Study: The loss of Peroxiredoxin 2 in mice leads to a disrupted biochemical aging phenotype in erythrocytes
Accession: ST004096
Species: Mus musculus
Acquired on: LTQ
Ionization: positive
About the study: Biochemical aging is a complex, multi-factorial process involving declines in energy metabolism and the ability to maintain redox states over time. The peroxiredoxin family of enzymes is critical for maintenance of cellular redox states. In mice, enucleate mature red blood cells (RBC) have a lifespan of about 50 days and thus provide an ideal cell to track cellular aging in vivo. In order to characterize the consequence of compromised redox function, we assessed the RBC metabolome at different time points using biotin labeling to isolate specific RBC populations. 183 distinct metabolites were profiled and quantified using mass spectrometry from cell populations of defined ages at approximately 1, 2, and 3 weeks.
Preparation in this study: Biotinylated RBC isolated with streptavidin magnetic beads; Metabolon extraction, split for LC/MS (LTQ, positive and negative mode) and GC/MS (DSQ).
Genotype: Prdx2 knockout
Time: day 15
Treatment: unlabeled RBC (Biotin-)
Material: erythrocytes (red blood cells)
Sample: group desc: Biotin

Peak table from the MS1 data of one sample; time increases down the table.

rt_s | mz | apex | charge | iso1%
310 | 794.2 | 8.9e4 | 1 | 54
310 | 786.5 | 5.9e4 | - | -
310 | 754.4 | 4.9e4 | - | -
310 | 351.2 | 3.0e4 | - | -
310 | 101.2 | 2.2e4 | - | -
310 | 576.2 | 2.0e4 | - | -
310 | 527.3 | 1.7e4 | - | -
310 | 469.4 | 1.6e4 | - | -
310 | 615.8 | 1.5e4 | - | -
310 | 826.2 | 6.2e4 | - | -
310 | 808.7 | 3.6e4 | - | -
310 | 304.3 | 2.0e4 | - | -
310 | 876.6 | 2.0e4 | - | -
310 | 824.8 | 1.6e4 | - | -
311 | 207.1 | 6.8e4 | - | -
311 | 472.3 | 6.5e4 | - | -
311 | 163.2 | 4.4e4 | - | -
311 | 317.3 | 4.1e4 | - | -
311 | 722.8 | 2.5e4 | - | -
311 | 343.3 | 6.4e4 | - | -
311 | 381.3 | 4.0e4 | - | -
311 | 723.9 | 2.6e4 | - | -
311 | 603.4 | 1.3e4 | - | -
312 | 339.2 | 6.6e4 | - | -
312 | 464.0 | 5.4e4 | - | -
312 | 467.2 | 4.6e4 | - | -
312 | 758.3 | 3.2e4 | - | -
312 | 759.2 | 2.9e4 | - | -
312 | 459.1 | 2.7e4 | - | -
312 | 471.6 | 2.4e4 | - | -
312 | 460.0 | 2.0e4 | - | -
312 | 581.5 | 2.0e4 | - | -
312 | 517.3 | 1.7e4 | - | -
312 | 113.1 | 1.5e4 | - | -
312 | 662.8 | 8.8e4 | - | -
312 | 213.2 | 5.8e4 | - | -
312 | 667.3 | 5.4e4 | - | -
312 | 777.2 | 5.0e4 | - | -
312 | 768.5 | 4.7e4 | 1 | 46
312 | 491.0 | 4.5e4 | - | -
312 | 485.0 | 3.6e4 | - | -
312 | 225.2 | 3.5e4 | - | -
312 | 677.6 | 3.3e4 | - | -
312 | 666.1 | 3.1e4 | - | -
312 | 644.4 | 2.8e4 | - | -
312 | 550.7 | 2.7e4 | - | -
312 | 715.4 | 2.3e4 | - | -
312 | 518.4 | 1.8e4 | - | -
312 | 474.2 | 1.5e4 | - | -
312 | 738.3 | 8.0e4 | - | -
312 | 834.5 | 4.8e4 | - | -
312 | 318.2 | 4.6e4 | - | -
312 | 349.4 | 4.6e4 | - | -
312 | 455.3 | 4.5e4 | - | -
312 | 466.2 | 4.4e4 | - | -
312 | 239.2 | 4.4e4 | - | -
312 | 458.0 | 3.4e4 | - | -
312 | 408.0 | 3.1e4 | - | -
312 | 689.2 | 3.0e4 | - | -
312 | 497.4 | 2.8e4 | - | -
312 | 562.3 | 2.6e4 | - | -
312 | 718.3 | 2.4e4 | - | -
312 | 719.5 | 2.3e4 | - | -
312 | 465.4 | 2.1e4 | - | -
312 | 492.4 | 1.8e4 | - | -
312 | 537.9 | 1.8e4 | - | -
312 | 753.8 | 1.5e4 | - | -
312 | 584.5 | 1.4e4 | - | -
313 | 790.4 | 6.8e4 | 1 | 44
313 | 245.3 | 6.7e4 | - | -
313 | 168.1 | 6.5e4 | - | -
313 | 415.3 | 5.9e4 | - | -
313 | 235.2 | 5.6e4 | - | -
313 | 503.1 | 4.5e4 | - | -
313 | 416.7 | 4.5e4 | - | -
313 | 800.3 | 3.9e4 | - | -
313 | 783.8 | 3.1e4 | - | -
313 | 674.5 | 3.1e4 | - | -
313 | 483.3 | 2.8e4 | - | -
313 | 158.3 | 2.2e4 | - | -
313 | 250.3 | 2.0e4 | - | -
313 | 769.2 | 1.8e4 | - | -
313 | 600.0 | 1.7e4 | - | -
313 | 473.2 | 1.4e4 | - | -
313 | 141.2 | 1.4e4 | - | -
313 | 162.1 | 1.4e4 | - | -
313 | 726.6 | 1.2e4 | - | -
313 | 827.6 | 8.8e4 | - | -
313 | 320.2 | 7.9e4 | - | -
313 | 835.3 | 6.1e4 | - | -
313 | 150.2 | 5.6e4 | - | -
313 | 806.4 | 5.5e4 | - | -
313 | 259.2 | 5.2e4 | - | -
313 | 277.3 | 4.3e4 | - | -
313 | 822.6 | 4.3e4 | - | -
313 | 281.2 | 3.6e4 | - | -
313 | 679.6 | 3.5e4 | - | -
313 | 821.7 | 3.4e4 | - | -
313 | 780.5 | 3.1e4 | - | -
313 | 825.2 | 3.1e4 | - | -
